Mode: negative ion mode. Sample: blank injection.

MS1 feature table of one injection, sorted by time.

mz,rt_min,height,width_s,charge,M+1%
280.235,26.76,1.2e5,12,-,-
346.032,26.76,1.1e5,38,-,-
131.034,26.76,1.0e5,22,-,-
172.097,26.76,8.5e4,20,-,-
151.039,26.79,1.5e5,20,-,-
264.034,26.79,1.5e5,36,-,-
243.033,26.79,1.4e5,20,-,-
254.248,26.79,1.1e5,14,-,-
112.002,26.79,1.1e5,36,-,-
395.046,26.79,1.0e5,14,-,-
166.009,26.82,1.5e5,30,-,-
364.032,26.82,1.5e5,34,-,-
275.031,26.82,1.2e5,50,-,-
257.021,26.86,1.3e5,18,-,-
177.988,26.86,1.1e5,24,-,-
142.014,26.86,1.1e5,46,-,-
173.080,26.86,9.9e4,28,-,-
216.015,26.86,9.2e4,20,-,-
284.052,26.86,8.4e4,32,-,-
122.006,26.89,1.1e5,28,-,-
210.025,26.92,1.4e5,24,-,-
116.985,26.92,1.4e5,36,-,-
113.023,26.92,1.3e5,71,-,-
83.012,26.92,1.0e5,56,-,-
156.011,26.92,9.7e4,24,-,-
641.569,26.95,1.3e5,14,-,-
211.036,26.95,1.3e5,34,-,-
139.013,26.95,1.3e5,71,-,-
153.029,26.95,1.2e5,69,-,-
282.016,26.95,1.1e5,18,-,-
236.031,26.95,1.1e5,24,-,-
266.031,26.99,1.1e5,16,-,-
80.010,26.99,9.8e4,24,-,-
116.024,26.99,9.7e4,28,-,-
350.053,26.99,8.5e4,12,-,-
250.000,27.02,1.3e5,8,-,-
395.026,27.02,1.1e5,10,-,-
242.031,27.02,9.0e4,16,-,-
193.025,27.05,1.1e5,28,-,-
181.998,27.05,7.9e4,14,-,-
220.036,27.09,1.4e5,50,-,-
151.039,27.09,1.4e5,53,-,-
112.002,27.09,1.2e5,28,-,-
161.017,27.09,1.0e5,36,-,-
125.096,27.09,7.8e4,16,-,-
276.015,27.12,1.1e5,49,-,-
116.042,27.12,9.5e4,14,-,-
92.024,27.15,1.3e5,65,-,-
82.028,27.15,1.3e5,63,-,-
153.012,27.15,1.1e5,18,-,-
199.133,27.15,9.3e4,26,-,-
147.511,27.15,8.1e4,12,-,-
149.009,27.19,1.6e5,18,-,-
284.031,27.19,1.3e5,45,-,-
141.091,27.19,1.1e5,24,-,-
243.999,27.19,1.0e5,12,-,-
262.047,27.19,1.0e5,57,-,-
172.956,27.19,1.0e5,14,-,-
183.504,27.22,1.4e5,22,-,-
183.101,27.22,1.0e5,20,-,-
118.008,27.25,1.2e5,14,-,-
160.060,27.25,1.2e5,32,-,-
233.040,27.25,1.0e5,16,-,-
297.152,27.29,1.1e5,57,-,-
125.013,27.29,9.9e4,32,-,-
152.070,27.32,1.6e5,27,-,-
237.015,27.32,1.2e5,26,-,-
290.042,27.32,1.0e5,28,-,-
253.216,27.32,1.0e5,12,-,-
80.010,27.32,9.0e4,8,-,-
206.046,27.35,1.5e5,101,-,-
174.015,27.35,1.0e5,22,-,-
138.029,27.35,1.0e5,16,-,-
169.909,27.35,9.8e4,11,-,-
310.011,27.35,9.3e4,12,-,-
150.502,27.38,1.2e5,28,-,-
210.051,27.38,1.2e5,29,-,-
193.025,27.38,1.1e5,10,-,-
105.018,27.38,8.5e4,34,-,-
216.015,27.38,8.5e4,10,-,-
324.027,27.38,8.4e4,14,-,-
124.987,27.38,7.5e4,18,-,-
167.008,27.41,1.1e5,30,-,-
166.009,27.41,1.1e5,14,-,-
278.042,27.41,1.1e5,43,-,-
271.227,27.41,1.0e5,31,-,-
232.025,27.41,1.0e5,22,-,-
175.512,27.45,1.5e5,38,-,-
186.996,27.45,1.2e5,36,-,-
131.034,27.45,1.0e5,24,-,-
182.010,27.45,9.8e4,46,-,-
264.034,27.45,9.3e4,18,-,-
83.012,27.45,8.7e4,20,-,-
268.010,27.48,1.1e5,12,-,-
95.979,27.51,8.6e4,27,-,-
90.008,27.55,1.6e5,33,-,-
212.074,27.55,1.3e5,32,-,-
102.063,27.55,1.1e5,14,-,-
210.025,27.55,9.8e4,16,-,-
258.005,27.58,1.3e5,63,-,-
135.018,27.58,1.1e5,15,-,-
173.044,27.58,9.1e4,14,-,-
165.040,27.58,8.9e4,17,-,-
180.522,27.62,1.3e5,30,-,-
172.141,27.62,8.8e4,12,-,-
199.036,27.62,8.7e4,20,-,-
317.052,27.65,1.0e5,14,-,-
357.048,27.65,9.3e4,12,-,-
185.028,27.65,8.5e4,27,-,-
220.036,27.68,1.0e5,20,-,-
239.139,27.68,9.8e4,28,-,-
395.046,27.71,1.0e5,24,-,-
177.988,27.71,9.5e4,12,-,-
149.059,27.71,8.2e4,19,-,-
208.038,27.74,1.6e5,12,-,-
406.042,27.74,1.5e5,20,-,-
140.070,27.81,1.3e5,35,-,-
174.016,27.81,1.3e5,14,-,-
316.021,27.84,1.2e5,14,-,-
368.035,27.84,1.1e5,32,-,-
128.070,27.84,8.9e4,17,-,-
